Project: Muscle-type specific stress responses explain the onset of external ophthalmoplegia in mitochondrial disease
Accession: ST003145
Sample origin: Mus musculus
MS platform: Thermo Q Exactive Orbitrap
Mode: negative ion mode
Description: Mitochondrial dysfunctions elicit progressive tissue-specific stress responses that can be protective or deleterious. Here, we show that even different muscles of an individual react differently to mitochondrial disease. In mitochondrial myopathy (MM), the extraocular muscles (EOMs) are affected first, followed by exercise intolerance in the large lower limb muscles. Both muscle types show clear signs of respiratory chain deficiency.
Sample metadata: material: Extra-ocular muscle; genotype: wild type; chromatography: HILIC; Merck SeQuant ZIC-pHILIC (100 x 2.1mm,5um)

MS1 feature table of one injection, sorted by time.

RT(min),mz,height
11.61,90.972,6.0e5
11.61,239.115,4.3e5
11.65,60.021,3.2e5
11.67,117.023,2.8e5
11.69,154.062,9.8e5
11.69,237.124,3.5e5
11.69,517.037,3.4e5
11.69,75.009,3.0e5
11.69,134.047,2.5e5
11.70,74.994,2.9e5
11.72,239.034,5.8e5
11.72,429.022,4.1e5
11.74,695.090,2.4e6
11.74,173.518,8.3e5
11.74,135.031,5.3e5
11.74,177.040,2.7e5
11.76,369.022,5.0e6
11.76,267.073,7.9e5
11.78,229.012,3.6e6
11.80,145.014,1.2e6
11.80,80.012,7.8e5
11.80,59.985,2.6e5
11.82,717.071,3.4e5
11.84,103.004,4.3e6
11.88,61.005,5.6e6
11.90,59.014,2.1e6
11.90,154.062,9.2e5
11.90,391.004,6.0e5
11.90,78.959,5.4e5
11.90,87.045,2.1e5
11.92,56.996,2.6e6
11.92,161.994,3.8e5
11.92,201.986,2.4e5
11.94,140.012,3.8e6
11.94,94.981,1.1e6
11.96,333.059,6.5e5
11.96,190.973,3.2e5
11.98,60.988,1.5e6
11.98,156.013,3.4e5
12.00,60.997,1.7e6
12.00,269.249,2.0e5
12.02,98.967,2.4e5
12.04,56.996,4.7e6
12.04,91.040,7.6e5
12.06,134.018,5.4e6
12.08,133.055,8.4e5
12.08,132.973,3.2e5
12.11,135.018,1.6e6
12.11,260.960,4.1e5
12.13,154.996,2.4e6
12.13,194.989,8.6e5
12.13,445.053,6.4e5
12.13,220.900,5.3e5
12.13,72.993,4.0e5
12.13,252.973,3.7e5
12.15,78.959,1.9e6
12.15,194.946,7.3e5
12.15,281.004,4.7e5
12.15,136.986,4.7e5
12.15,156.943,3.7e5
12.15,274.955,3.5e5
12.17,71.014,2.7e6
12.17,180.952,1.1e6
12.17,198.918,2.3e5
12.19,118.952,3.9e6
12.19,259.022,3.4e6
12.19,220.983,2.0e5
12.21,216.928,1.4e6
12.21,238.910,6.5e5
12.21,503.161,4.4e5
12.25,136.962,1.4e6
12.25,202.934,6.4e5
12.25,198.937,2.6e5
12.27,260.892,8.3e5
12.27,129.018,2.9e5
12.27,176.044,2.6e5
12.29,300.885,4.8e5
12.29,91.649,1.6e5
12.31,85.030,2.6e5
12.31,304.901,2.2e5
12.37,224.916,4.6e6
12.37,330.880,1.3e6
12.37,135.030,8.2e5
12.37,308.898,6.8e5
12.37,82.975,2.4e5
12.39,299.015,5.3e5
12.39,161.046,4.0e5
12.39,219.049,3.4e5
12.39,56.996,3.1e5
12.39,228.996,2.5e5
12.39,87.045,1.6e5
12.41,264.908,2.1e6
12.41,263.038,1.4e6
12.43,144.975,4.0e6
12.43,320.997,2.3e5
12.45,61.005,1.7e6
12.45,201.038,1.5e6
12.45,285.020,7.0e5
12.45,245.028,6.9e5
12.45,213.078,3.0e5
